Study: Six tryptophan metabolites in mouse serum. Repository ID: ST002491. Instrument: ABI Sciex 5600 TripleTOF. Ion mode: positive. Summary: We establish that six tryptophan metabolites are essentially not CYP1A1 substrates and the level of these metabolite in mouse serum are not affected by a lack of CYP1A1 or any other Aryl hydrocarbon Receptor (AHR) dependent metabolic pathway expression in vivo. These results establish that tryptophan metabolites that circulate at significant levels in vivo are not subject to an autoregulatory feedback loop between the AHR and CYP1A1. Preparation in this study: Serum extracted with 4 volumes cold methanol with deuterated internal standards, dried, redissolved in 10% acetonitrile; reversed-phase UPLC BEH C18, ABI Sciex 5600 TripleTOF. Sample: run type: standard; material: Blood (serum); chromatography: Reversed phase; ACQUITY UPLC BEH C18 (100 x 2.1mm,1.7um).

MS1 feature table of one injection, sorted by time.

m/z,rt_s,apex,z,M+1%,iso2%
136.9549,83,1.1e2,-,-,-
370.9411,83,1.1e2,-,-,-
148.9929,83,1.0e2,-,-,-
340.8706,86,2.6e2,-,-,-
260.9561,86,2.3e2,-,-,-
319.0007,86,2.1e2,-,-,-
179.9470,86,2.0e2,-,-,-
102.0046,86,1.0e2,-,-,-
235.1682,86,9.1e1,-,-,-
118.9239,86,8.5e1,-,-,-
304.8923,88,2.6e2,-,-,-
489.3027,88,2.3e2,-,-,-
297.9116,88,2.2e2,-,-,-
176.9507,88,1.3e2,-,-,-
475.2859,88,1.3e2,-,-,-
132.9626,88,1.1e2,-,-,-
147.9971,90,3.7e2,-,-,-
315.8766,90,2.4e2,-,-,-
122.9634,90,1.5e2,-,-,-
101.9631,90,1.4e2,-,-,-
337.2217,90,9.2e1,-,-,-
95.0156,93,1.2e2,-,-,-
163.0772,93,7.6e1,-,-,-
429.2425,93,7.0e1,-,-,-
97.9682,95,7.6e2,-,-,-
110.0081,95,6.8e2,-,-,-
176.9830,95,1.9e2,-,-,-
445.1205,95,1.1e2,-,-,-
286.2818,95,7.6e1,-,-,-
118.9416,98,6.7e1,-,-,-
275.1627,98,4.2e1,-,-,-
235.8706,98,4.1e1,-,-,-
129.9707,98,4.0e1,-,-,-
258.8858,100,2.2e2,-,-,-
373.0979,100,1.5e2,-,-,-
253.9078,100,1.4e2,-,-,-
271.1142,100,1.1e2,-,-,-
141.9350,100,9.1e1,-,-,-
223.9077,100,8.8e1,-,-,-
519.1373,100,8.6e1,-,-,-
127.9737,100,8.5e1,-,-,-
69.0446,100,7.9e1,-,-,-
281.0518,100,7.6e1,-,-,-
184.9584,100,6.9e1,-,-,-
91.0541,100,6.7e1,-,-,-
230.8889,100,5.8e1,-,-,-
161.9697,100,5.4e1,-,-,-
275.8891,102,3.2e2,-,-,-
258.2514,102,3.1e2,-,-,-
56.9417,102,2.3e2,-,-,-
98.9611,102,2.1e2,-,-,-
112.0060,102,1.8e2,-,-,-
210.9287,102,1.5e2,-,-,-
66.0181,102,1.4e2,-,-,-
355.0692,102,1.1e2,-,-,-
83.9402,102,1.1e2,-,-,-
395.2651,102,1.0e2,-,-,-
94.9656,102,9.8e1,-,-,-
217.8594,102,9.6e1,-,-,-
75.0435,102,8.7e1,-,-,-
369.1931,102,7.7e1,-,-,-
95.9734,102,7.4e1,-,-,-
114.9864,102,6.4e1,-,-,-
255.8335,102,6.4e1,-,-,-
272.8787,105,1.5e2,-,-,-
68.9821,105,1.2e2,-,-,-
237.8648,105,1.0e2,-,-,-
253.8380,105,8.9e1,-,-,-
121.0280,105,6.3e1,-,-,-
201.8868,105,5.7e1,-,-,-
213.9213,105,5.1e1,-,-,-
128.0188,105,4.2e1,-,-,-
205.0848,105,4.0e1,-,-,-
195.9128,107,3.3e2,-,-,-
372.1017,107,2.2e2,-,-,-
241.8838,107,1.1e2,-,-,-
393.2941,107,9.2e1,-,-,-
223.0634,107,7.5e1,-,-,-
265.8625,107,7.1e1,-,-,-
414.2684,107,5.5e1,-,-,-
247.8926,109,9.5e1,-,-,-
177.9473,109,8.0e1,-,-,-
80.0483,109,5.1e1,-,-,-
193.1190,109,3.4e1,-,-,-
129.0521,112,9.5e2,-,-,-
194.1174,112,5.7e2,-,-,-
270.9734,112,3.9e2,-,-,-
294.8616,112,1.3e2,-,-,-
209.9396,112,1.1e2,-,-,-
371.3129,112,9.5e1,-,-,-
144.9599,112,7.8e1,-,-,-
327.1765,112,6.3e1,-,-,-
108.0801,114,3.2e2,-,-,-
296.8592,114,2.9e2,-,-,-
293.8541,114,2.6e2,-,-,-
374.2231,114,1.5e2,-,-,-
62.0231,114,1.4e2,-,-,-
178.1228,114,1.4e2,-,-,-
459.2597,114,1.2e2,-,-,-
54.4965,114,1.2e2,-,-,-
